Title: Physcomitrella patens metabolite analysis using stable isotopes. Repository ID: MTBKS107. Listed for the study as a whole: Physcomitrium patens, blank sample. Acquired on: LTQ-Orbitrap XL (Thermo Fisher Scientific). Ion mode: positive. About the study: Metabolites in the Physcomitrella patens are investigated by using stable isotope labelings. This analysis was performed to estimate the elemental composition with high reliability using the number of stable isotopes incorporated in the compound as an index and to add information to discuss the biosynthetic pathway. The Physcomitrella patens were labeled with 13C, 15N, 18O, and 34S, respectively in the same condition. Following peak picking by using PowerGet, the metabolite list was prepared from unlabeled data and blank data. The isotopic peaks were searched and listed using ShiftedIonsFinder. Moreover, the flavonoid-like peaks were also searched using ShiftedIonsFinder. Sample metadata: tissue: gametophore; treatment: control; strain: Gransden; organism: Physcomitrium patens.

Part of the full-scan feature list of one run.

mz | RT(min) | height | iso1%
941.284 | 51.23 | 2.1e4 | 32
684.424 | 51.28 | 2.0e4 | 42
391.285 | 51.33 | 7.3e4 | 26
336.326 | 51.33 | 6.7e4 | 23
702.537 | 51.33 | 3.7e4 | 36
904.600 | 51.33 | 3.4e4 | 46
750.480 | 51.42 | 7.1e4 | 44
752.496 | 51.42 | 4.8e4 | 40
643.588 | 51.52 | 2.7e4 | -
790.547 | 51.52 | 2.6e4 | 58
796.521 | 51.52 | 2.4e4 | 49
658.511 | 51.57 | 3.8e4 | 34
1006.648 | 51.57 | 3.7e4 | 65
876.802 | 51.57 | 3.2e4 | -
860.589 | 51.57 | 1.9e4 | 51
938.287 | 51.62 | 5.4e4 | -
840.563 | 51.67 | 8.9e4 | 53
280.264 | 51.67 | 4.9e4 | 17
531.387 | 51.67 | 2.0e4 | 25
902.818 | 51.72 | 1.2e5 | 63
794.579 | 51.77 | 1.6e5 | 46
614.485 | 51.77 | 5.6e4 | -
866.462 | 51.77 | 5.5e4 | 64
940.284 | 51.77 | 3.2e4 | -
877.806 | 51.77 | 2.0e4 | -
482.406 | 51.81 | 5.3e4 | -
1222.350 | 51.81 | 5.2e4 | -
1220.349 | 51.81 | 4.9e4 | -
688.573 | 51.81 | 4.0e4 | 33
1072.313 | 51.81 | 3.5e4 | 96
540.448 | 51.81 | 2.3e4 | -
487.361 | 51.81 | 2.2e4 | -
584.474 | 51.81 | 1.9e4 | -
375.269 | 51.86 | 2.4e4 | -
777.552 | 51.91 | 4.1e4 | 49
780.527 | 51.91 | 2.4e4 | 39
570.458 | 51.96 | 4.8e4 | -
615.499 | 52.01 | 1.1e5 | 42
336.327 | 52.06 | 1.3e5 | 26
961.587 | 52.06 | 5.3e4 | 63
